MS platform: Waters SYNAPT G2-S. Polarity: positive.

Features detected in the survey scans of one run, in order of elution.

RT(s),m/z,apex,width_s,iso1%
388,288.179,6.6e2,28,-
388,294.207,6.5e2,80,-
388,647.338,6.2e2,28,-
388,265.112,5.2e2,69,-
388,199.181,5.1e2,105,-
388,578.335,4.8e2,37,-
388,129.103,4.6e2,77,-
388,342.017,4.3e2,62,-
388,430.293,3.6e2,28,-
388,347.317,3.5e2,28,-
388,357.013,3.1e2,28,-
388,534.298,2.8e2,28,-
388,849.448,2.1e2,48,-
391,758.572,1.2e3,70,-
391,379.134,8.6e2,32,-
391,398.172,7.5e2,28,-
391,423.160,7.5e2,21,-
391,252.170,7.5e2,37,-
391,307.119,6.6e2,40,-
391,683.283,5.8e2,32,-
391,520.337,5.4e2,57,-
391,385.207,5.1e2,17,-
391,309.186,5.0e2,28,-
391,324.326,4.3e2,20,-
391,237.159,3.5e2,40,-
391,183.193,2.9e2,32,-
391,224.123,2.5e2,40,-
396,335.110,9.6e2,17,-
396,422.131,7.4e2,28,-
396,273.047,5.5e2,20,-
396,319.136,5.3e2,17,-
396,432.277,4.6e2,28,-
396,541.261,2.9e2,17,-
396,788.603,2.5e2,45,-
399,476.304,3.3e2,37,-
404,140.108,9.5e2,15,-
404,143.073,8.3e2,12,-
404,643.315,7.7e2,25,-
404,523.357,7.4e2,25,-
404,132.082,6.2e2,20,-
404,222.170,5.4e2,69,-
404,598.331,4.3e2,24,-
404,204.113,4.3e2,25,-
404,363.309,3.8e2,153,-
404,239.149,3.5e2,32,-
408,762.218,1.0e3,20,-
408,148.133,9.1e2,17,-
408,327.200,7.7e2,28,-
408,180.101,6.3e2,37,-
408,333.067,6.0e2,20,-
408,524.369,5.3e2,48,-
408,368.427,4.2e2,28,-
408,205.096,2.7e2,25,-
411,612.189,8.2e2,41,-
411,276.180,7.0e2,20,-
411,265.036,6.5e2,17,-
411,114.893,5.6e2,20,-
411,670.389,2.8e2,20,-
411,796.735,2.8e2,56,-
411,219.185,2.5e2,49,-
411,544.332,2.3e2,36,-
416,112.896,1.1e3,20,-
416,126.055,1.1e3,13,-
416,126.092,1.0e3,16,-
416,760.586,5.3e2,16,-
416,252.052,4.7e2,25,-
416,796.278,3.8e2,28,-
419,514.333,1.2e3,16,-
419,168.066,5.7e2,28,-
424,439.193,3.9e2,73,-
424,148.115,3.2e2,40,-
424,652.409,3.0e2,60,-
424,805.415,2.4e2,16,-
428,497.233,4.6e2,33,-
428,104.338,3.3e2,16,-
432,212.979,1.2e3,16,-
432,361.361,5.8e2,28,-
432,104.308,4.6e2,15,-
432,105.103,4.2e2,25,-
432,166.081,4.2e2,16,-
432,170.097,2.1e2,31,-
432,476.307,1.6e2,16,-
436,184.097,1.1e3,12,-
436,135.030,7.9e2,15,-
436,183.062,6.6e2,23,-
436,200.076,5.3e2,16,-
436,461.252,3.4e2,15,-
436,142.035,3.0e2,44,-
436,328.208,1.8e2,36,-
439,235.031,8.0e2,20,-
439,310.197,3.5e2,28,-
439,537.162,3.2e2,48,-
444,223.033,1.2e3,13,-
444,188.005,4.4e2,20,-
444,178.874,4.4e2,36,-
444,248.027,4.4e2,28,-
444,104.054,4.0e2,16,-
444,102.056,2.7e2,20,-
444,717.363,2.0e2,28,-
447,240.108,1.1e3,16,-
447,200.128,5.4e2,25,-
447,150.058,5.3e2,16,-
447,118.301,5.0e2,23,-
447,527.246,4.7e2,56,-
447,144.928,4.5e2,36,-
447,327.200,4.2e2,84,-
447,196.082,3.5e2,16,-
447,541.261,3.1e2,40,-
447,706.127,2.4e2,31,-
452,725.224,6.8e2,23,74
452,331.208,5.6e2,84,-
452,261.131,5.2e2,73,-
456,514.529,8.4e2,40,-
456,220.083,7.8e2,25,-
456,803.236,7.0e2,28,59
456,176.011,6.4e2,23,-
456,139.123,2.6e2,28,-
460,222.170,7.8e2,28,-
460,273.167,6.4e2,32,-
460,177.112,4.2e2,84,-
460,401.241,3.0e2,36,-
464,433.245,9.7e2,15,-
464,203.931,9.5e2,56,-
464,334.337,8.6e2,56,-
464,489.908,8.1e2,25,-
464,251.035,5.4e2,16,-
464,192.138,4.8e2,108,-
464,821.863,4.4e2,20,-
464,209.202,4.3e2,52,-
464,276.050,4.1e2,33,-
464,185.037,4.0e2,16,-
464,676.868,3.8e2,45,-
464,285.335,3.6e2,64,-
467,658.895,8.6e2,28,-
467,350.927,8.5e2,35,-
467,120.982,8.2e2,25,-
467,179.035,7.5e2,25,-
467,327.203,5.7e2,28,-
467,513.896,5.7e2,33,-
467,180.102,5.3e2,20,-
467,371.227,4.5e2,43,-
467,664.455,4.0e2,73,-
467,613.182,3.8e2,41,-
467,520.329,3.7e2,48,-
467,181.034,3.6e2,23,-
467,233.076,3.1e2,36,-
467,210.185,2.7e2,33,-
467,710.210,2.6e2,33,-
467,608.383,2.6e2,48,-
467,241.271,2.5e2,28,-
467,823.867,2.5e2,25,-
472,132.102,1.2e3,20,-
472,527.873,6.0e2,23,-
472,124.087,6.0e2,56,-
472,176.128,4.9e2,48,-
472,477.298,4.6e2,73,-
472,660.891,4.0e2,28,-
472,237.232,3.2e2,36,-
472,335.167,2.5e2,28,-
472,686.002,1.9e2,25,-
475,511.896,1.2e3,28,-
475,270.133,7.1e2,23,-
475,479.946,6.5e2,16,-
475,457.958,6.0e2,40,-
475,688.191,5.2e2,28,-
475,369.382,3.4e2,36,-
475,379.193,3.2e2,51,-
480,620.930,1.1e3,16,-
480,511.900,1.1e3,45,-
480,126.037,9.7e2,20,-
480,140.060,9.1e2,21,-
480,636.904,8.5e2,40,-
480,125.026,7.6e2,28,-
480,642.920,7.0e2,23,-
480,256.965,6.1e2,37,-
480,674.865,6.1e2,28,-
480,326.948,5.9e2,48,-
480,761.925,4.7e2,40,-
480,230.155,4.6e2,28,-
480,240.986,4.2e2,28,-
480,805.892,3.9e2,28,-
480,491.909,3.9e2,35,-
480,231.251,3.2e2,32,-
484,457.966,1.1e3,32,-
484,310.974,1.1e3,28,-
484,233.064,1.1e3,32,-
484,308.185,9.7e2,52,-
484,721.502,7.5e2,43,50
484,751.229,6.2e2,45,54
484,310.201,5.2e2,48,-
484,271.200,5.1e2,69,-
484,294.207,4.2e2,32,-
484,187.957,4.1e2,32,-
484,102.968,3.1e2,52,-
484,105.034,2.9e2,65,-
488,118.065,1.2e3,15,-
488,451.949,1.1e3,37,-
488,140.002,9.3e2,45,-
488,826.999,9.2e2,28,-
488,723.965,8.5e2,32,-
